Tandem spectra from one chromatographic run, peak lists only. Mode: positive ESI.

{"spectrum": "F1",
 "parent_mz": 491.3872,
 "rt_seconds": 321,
 "mz": [59.0625, 491.3945, 195.0341],
 "rel": [1000, 713, 327]}

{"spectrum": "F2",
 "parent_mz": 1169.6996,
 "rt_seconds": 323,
 "mz": [975.6606, 253.0891, 723.5361, 724.5282, 195.0362, 1072.3119, 723.5724, 701.5660, 697.5217],
 "rel": [1000, 377, 326, 60, 46, 44, 38, 35, 34]}

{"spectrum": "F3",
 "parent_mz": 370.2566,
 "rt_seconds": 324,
 "mz": [370.2578, 361.2513, 162.9461, 262.2524, 222.0193, 240.0283, 184.0759, 180.9562, 118.9184, 331.7138, 86.0967, 353.2928, 353.2609, 252.1519, 335.2044, 136.9293, 104.1097, 355.2506],
 "rel": [1000, 277, 205, 145, 47, 41, 29, 25, 18, 17, 16, 13, 11, 10, 10, 10, 9, 8]}

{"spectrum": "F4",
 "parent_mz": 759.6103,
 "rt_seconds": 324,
 "mz": [701.5574, 184.0733],
 "rel": [1000, 287]}

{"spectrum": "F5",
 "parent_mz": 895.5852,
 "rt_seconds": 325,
 "mz": [701.5565, 184.0731, 895.5859],
 "rel": [1000, 197, 171]}

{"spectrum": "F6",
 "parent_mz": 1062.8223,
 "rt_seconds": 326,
 "mz": [723.5419, 701.5559, 1062.8140, 664.4680, 724.5367, 184.0729],
 "rel": [1000, 581, 365, 137, 102, 72]}

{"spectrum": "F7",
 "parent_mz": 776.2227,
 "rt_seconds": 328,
 "mz": [776.2316, 371.1008, 355.0698, 445.1188, 429.0884, 503.1047, 281.0516, 741.1940, 341.0188, 593.4557, 267.0002, 297.0807, 223.0626, 717.4512, 519.1391, 184.0744, 415.0374, 723.5359, 389.1130, 299.0606, 359.0286, 411.0454, 571.4661, 207.0322],
 "rel": [1000, 391, 373, 217, 209, 160, 160, 144, 140, 69, 63, 63, 58, 54, 53, 42, 29, 26, 24, 21, 19, 16, 14, 13]}

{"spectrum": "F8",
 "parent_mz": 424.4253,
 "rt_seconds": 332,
 "mz": [59.0627, 424.4279, 407.3380, 239.1550, 239.1419],
 "rel": [1000, 620, 153, 60, 39]}

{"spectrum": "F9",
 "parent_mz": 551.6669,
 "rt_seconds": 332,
 "mz": [551.6655, 59.0623, 469.3785, 469.3468, 533.5041, 534.4776, 240.1534, 413.3304, 491.3552],
 "rel": [1000, 221, 159, 141, 38, 28, 25, 25, 9]}

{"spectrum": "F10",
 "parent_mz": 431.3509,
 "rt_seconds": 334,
 "mz": [431.3562, 237.0820, 195.0357, 167.0679, 116.9674, 403.3459, 166.0937, 165.0900, 151.0757, 413.3528, 207.0950, 193.0864, 167.0924, 192.1078, 165.0481, 413.3334, 189.0889, 175.1091, 203.1031, 206.1264, 134.9819, 179.1051, 163.1263, 221.1146, 86.1038, 220.1450, 177.0892],
 "rel": [1000, 291, 209, 102, 62, 37, 32, 30, 30, 19, 17, 17, 16, 16, 13, 13, 12, 12, 12, 11, 10, 10, 10, 9, 9, 9, 9]}

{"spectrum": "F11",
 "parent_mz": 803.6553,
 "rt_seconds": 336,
 "mz": [803.6605, 744.4630, 184.0721, 620.4744, 598.4869, 146.9810, 437.3670, 619.4653, 743.5282, 785.6476, 438.3628, 743.4728, 712.5449, 704.5068, 772.5100, 742.0643, 704.5280, 195.0302, 773.5148],
 "rel": [1000, 323, 318, 269, 44, 40, 38, 37, 32, 31, 30, 24, 22, 22, 21, 21, 19, 18, 16]}

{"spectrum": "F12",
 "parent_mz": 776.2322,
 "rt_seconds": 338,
 "mz": [776.2308, 371.1007, 184.0735, 355.0694, 717.4421, 593.4519, 445.1217, 429.0876, 741.1909, 281.0508, 503.1057, 341.0164, 185.0772, 571.4686, 297.0833, 267.0020, 223.0624, 389.1070, 723.5537, 519.1349, 146.9816, 186.0780, 582.3220, 415.0353],
 "rel": [1000, 422, 399, 398, 343, 282, 218, 190, 152, 151, 151, 143, 79, 59, 56, 49, 42, 35, 32, 26, 26, 24, 20, 19]}

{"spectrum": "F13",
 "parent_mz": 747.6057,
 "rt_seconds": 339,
 "mz": [689.5586, 747.6031, 184.0730],
 "rel": [1000, 817, 451]}

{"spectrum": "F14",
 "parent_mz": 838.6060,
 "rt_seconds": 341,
 "mz": [780.5497, 838.6083, 184.0730, 753.5240, 578.5253],
 "rel": [1000, 166, 132, 74, 34]}

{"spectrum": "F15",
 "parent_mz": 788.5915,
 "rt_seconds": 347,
 "mz": [730.5390, 788.5925, 184.0735],
 "rel": [1000, 257, 161]}

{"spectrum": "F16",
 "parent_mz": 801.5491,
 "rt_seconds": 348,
 "mz": [219.1752, 184.0732, 784.5250, 743.5479, 730.5427, 185.0754, 618.4570, 519.3275, 781.5363, 780.5721, 607.4699, 780.5399],
 "rel": [1000, 608, 159, 150, 72, 57, 38, 36, 34, 33, 33, 32]}

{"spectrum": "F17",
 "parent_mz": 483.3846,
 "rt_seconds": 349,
 "mz": [483.3884, 117.0366, 409.3447, 270.2837, 284.1812, 199.1119, 466.3847, 195.0369, 427.3448, 283.1687, 99.0263, 427.3755, 57.0726, 87.0276],
 "rel": [1000, 160, 118, 85, 66, 55, 28, 23, 20, 16, 16, 13, 7, 6]}

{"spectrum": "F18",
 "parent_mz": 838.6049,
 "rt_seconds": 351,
 "mz": [780.5526, 838.6035, 184.0732],
 "rel": [1000, 182, 122]}

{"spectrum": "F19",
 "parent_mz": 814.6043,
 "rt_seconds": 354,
 "mz": [756.5514, 814.6041, 184.0736],
 "rel": [1000, 157, 128]}

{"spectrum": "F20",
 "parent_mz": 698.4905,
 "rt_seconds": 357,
 "mz": [681.4708, 698.5000, 547.3984, 413.3222, 529.3872, 119.0856, 413.3407, 267.2678, 518.4849, 561.3781, 264.2683],
 "rel": [1000, 866, 823, 338, 280, 250, 213, 164, 108, 47, 44]}

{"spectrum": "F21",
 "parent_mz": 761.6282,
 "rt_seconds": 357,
 "mz": [703.5729, 184.0733, 761.6246],
 "rel": [1000, 295, 132]}

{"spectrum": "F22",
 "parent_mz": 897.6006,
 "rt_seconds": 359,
 "mz": [703.5722, 897.5974, 184.0729],
 "rel": [1000, 203, 185]}

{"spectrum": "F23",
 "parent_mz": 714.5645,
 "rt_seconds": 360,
 "mz": [703.5733, 666.4832, 184.0734, 573.4860, 542.4879, 704.5743],
 "rel": [1000, 370, 364, 258, 218, 51]}

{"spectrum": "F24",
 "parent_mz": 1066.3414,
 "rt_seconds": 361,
 "mz": [703.5731, 725.5581, 704.5748, 1066.3494, 726.5554, 184.0745, 666.4822, 780.5521, 542.4921, 667.4853],
 "rel": [1000, 749, 511, 436, 379, 284, 145, 125, 78, 64]}

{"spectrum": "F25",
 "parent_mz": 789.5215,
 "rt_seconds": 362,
 "mz": [648.5039, 184.0735, 731.5403, 782.5692, 780.5530, 604.5383, 781.5555, 603.5289, 756.5447, 185.0741, 730.5391, 125.0011, 780.5973, 520.3396, 502.3345, 647.5119, 362.2795, 730.5660, 166.0647, 361.2651, 771.6371, 782.6536, 604.5783, 600.5104, 599.4839],
 "rel": [1000, 993, 949, 909, 863, 612, 449, 292, 168, 112, 103, 84, 84, 80, 69, 61, 60, 47, 44, 42, 41, 33, 32, 32, 32]}

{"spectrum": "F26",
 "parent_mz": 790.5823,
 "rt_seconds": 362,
 "mz": [782.5663, 184.0734, 780.5542, 783.5708, 781.5544, 369.3528, 756.5526, 757.5506, 404.3887, 731.4567, 607.4683, 649.5092, 732.5334, 185.0774, 732.5529],
 "rel": [1000, 620, 594, 592, 564, 542, 287, 219, 189, 160, 141, 78, 47, 41, 38]}

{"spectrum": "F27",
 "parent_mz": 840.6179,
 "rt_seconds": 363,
 "mz": [782.5668, 840.6197, 184.0740],
 "rel": [1000, 145, 118]}

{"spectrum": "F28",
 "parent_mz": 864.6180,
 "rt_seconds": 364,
 "mz": [806.5681, 864.6191, 184.0737],
 "rel": [1000, 178, 113]}

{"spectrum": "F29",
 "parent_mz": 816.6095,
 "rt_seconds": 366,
 "mz": [758.5584, 816.6059, 757.5551, 184.0722, 804.5466, 185.0759],
 "rel": [1000, 201, 124, 119, 44, 34]}

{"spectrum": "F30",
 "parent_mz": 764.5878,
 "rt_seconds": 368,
 "mz": [706.5366, 623.5028, 184.0734, 337.2748],
 "rel": [1000, 602, 240, 39]}

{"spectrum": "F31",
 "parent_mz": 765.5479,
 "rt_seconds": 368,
 "mz": [765.5424, 707.5392, 624.5055, 184.0725, 725.5593, 706.5370, 726.5590, 751.5728, 623.5058, 185.0769, 752.5868, 666.4837, 337.2718],
 "rel": [1000, 813, 518, 184, 75, 64, 62, 43, 35, 30, 27, 26, 25]}

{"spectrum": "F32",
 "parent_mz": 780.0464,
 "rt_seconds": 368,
 "mz": [184.0737, 596.4756, 720.4608, 778.0608],
 "rel": [1000, 115, 92, 33]}

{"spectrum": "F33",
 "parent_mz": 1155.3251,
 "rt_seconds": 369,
 "mz": [1155.3330, 725.5552, 751.5717, 752.5814, 778.5416, 804.5516, 726.5469, 692.5002, 806.5876, 693.5110, 666.4841, 828.5585, 802.5392, 829.5507, 798.5623, 726.5811, 568.5173, 766.5278, 782.5728, 780.5412, 743.4778, 815.0375, 803.4986, 802.5725, 729.5705, 666.5115, 914.5027, 782.6107],
 "rel": [1000, 238, 201, 103, 102, 98, 67, 46, 34, 33, 32, 29, 25, 22, 21, 21, 19, 17, 17, 16, 15, 13, 13, 13, 13, 12, 11, 10]}

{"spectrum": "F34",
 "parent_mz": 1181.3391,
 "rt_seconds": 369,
 "mz": [1181.3286, 751.5708, 804.5455, 778.5349, 828.5405, 752.5690, 829.5509, 805.5669, 769.4673, 725.5706, 784.5680, 726.5459, 804.5887, 802.5250, 783.5585, 725.5406, 782.5554, 726.5715, 692.4947, 752.6116, 770.5045, 805.5392, 802.5633, 371.3592, 751.6149, 719.4746, 803.5204, 369.3519],
 "rel": [1000, 227, 181, 133, 112, 97, 68, 55, 42, 40, 37, 33, 25, 25, 23, 22, 22, 22, 21, 19, 19, 18, 17, 17, 16, 14, 14, 14]}

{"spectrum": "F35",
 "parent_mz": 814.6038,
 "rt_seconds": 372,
 "mz": [756.5529, 814.5954, 184.0732, 629.5486, 806.5673],
 "rel": [1000, 369, 138, 137, 33]}

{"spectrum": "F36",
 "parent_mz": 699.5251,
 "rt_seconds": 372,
 "mz": [682.4737, 119.0863, 120.0895, 548.4020],
 "rel": [1000, 188, 54, 41]}

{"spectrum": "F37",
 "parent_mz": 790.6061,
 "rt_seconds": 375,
 "mz": [732.5505, 184.0741, 649.5143],
 "rel": [1000, 166, 32]}

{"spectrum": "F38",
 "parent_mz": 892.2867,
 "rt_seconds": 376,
 "mz": [834.5885, 892.2791, 833.5869, 184.0737, 769.4691, 832.6005, 832.5589, 782.5433, 59.0628],
 "rel": [1000, 528, 525, 172, 46, 43, 37, 36, 34]}

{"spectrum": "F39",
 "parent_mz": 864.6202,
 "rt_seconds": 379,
 "mz": [806.5650, 864.6207, 184.0722],
 "rel": [1000, 188, 109]}

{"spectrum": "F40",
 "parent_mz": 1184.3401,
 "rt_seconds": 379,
 "mz": [804.5494, 782.5638, 1184.3352, 805.5563, 780.5414, 828.5558, 184.0737, 758.5627, 806.5613, 745.4728, 781.5598, 793.5894, 783.5541, 759.5675, 794.5721, 783.5784, 621.4820, 770.5680, 721.4843, 794.5939, 758.5910],
 "rel": [1000, 708, 389, 144, 123, 103, 95, 88, 84, 84, 51, 47, 46, 44, 43, 39, 36, 35, 31, 30, 30]}

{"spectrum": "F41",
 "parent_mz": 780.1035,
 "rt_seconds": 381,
 "mz": [759.5696, 758.5675, 760.5731, 184.0732, 185.0761, 721.4752, 597.4832],
 "rel": [1000, 664, 504, 492, 72, 56, 51]}

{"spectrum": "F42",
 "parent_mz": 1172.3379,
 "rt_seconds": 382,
 "mz": [804.5472, 780.5493, 1172.3408, 758.5728, 782.5613, 793.5737, 745.4740, 781.5532, 184.0722, 770.5768, 759.5822, 794.6016, 805.5464, 759.5562, 794.5704, 808.5588, 828.5399, 828.5670, 806.5475, 621.4899],
 "rel": [1000, 662, 560, 542, 521, 116, 111, 109, 103, 91, 69, 65, 57, 51, 50, 46, 45, 41, 36, 31]}

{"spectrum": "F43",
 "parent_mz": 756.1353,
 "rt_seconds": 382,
 "mz": [184.0726, 124.9998],
 "rel": [1000, 48]}

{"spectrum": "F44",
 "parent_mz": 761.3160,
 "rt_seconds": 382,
 "mz": [184.0735, 185.0766, 186.0779, 187.0804, 124.9994],
 "rel": [1000, 396, 278, 37, 30]}

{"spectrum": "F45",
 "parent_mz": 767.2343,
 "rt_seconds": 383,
 "mz": [758.5657, 184.0733, 759.5703],
 "rel": [1000, 204, 188]}

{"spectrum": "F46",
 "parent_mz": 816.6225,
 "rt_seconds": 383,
 "mz": [758.5668, 184.0733, 816.6182],
 "rel": [1000, 142, 138]}

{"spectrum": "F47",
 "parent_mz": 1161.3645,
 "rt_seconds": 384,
 "mz": [782.5642, 758.5648, 780.5509, 759.5678, 781.5552, 783.5720, 806.5647, 805.5515, 184.0737, 804.5465, 760.5723],
 "rel": [1000, 826, 226, 190, 189, 153, 148, 105, 103, 100, 33]}

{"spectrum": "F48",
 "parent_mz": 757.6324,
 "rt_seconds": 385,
 "mz": [184.0726, 185.0752],
 "rel": [1000, 64]}

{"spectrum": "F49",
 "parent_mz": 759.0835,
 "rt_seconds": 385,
 "mz": [184.0732, 185.0758, 125.0002, 756.1327, 86.0978, 757.1284, 496.3373],
 "rel": [1000, 129, 100, 52, 48, 36, 34]}

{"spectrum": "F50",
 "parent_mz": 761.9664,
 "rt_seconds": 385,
 "mz": [184.0732, 185.0761, 186.0773, 187.0807, 124.9999],
 "rel": [1000, 410, 292, 43, 37]}

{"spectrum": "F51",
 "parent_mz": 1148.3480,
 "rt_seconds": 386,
 "mz": [780.5455, 758.5670, 1148.3391, 184.0725, 781.5443, 759.5719, 721.4783, 808.5934, 597.4845],
 "rel": [1000, 718, 232, 81, 76, 75, 65, 45, 38]}

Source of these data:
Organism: Homo sapiens
Study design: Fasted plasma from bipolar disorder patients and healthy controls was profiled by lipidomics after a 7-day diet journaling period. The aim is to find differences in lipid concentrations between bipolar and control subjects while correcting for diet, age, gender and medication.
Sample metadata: method: positive mode QTOF; clinical group: healthy control; material: fasted plasma
Study: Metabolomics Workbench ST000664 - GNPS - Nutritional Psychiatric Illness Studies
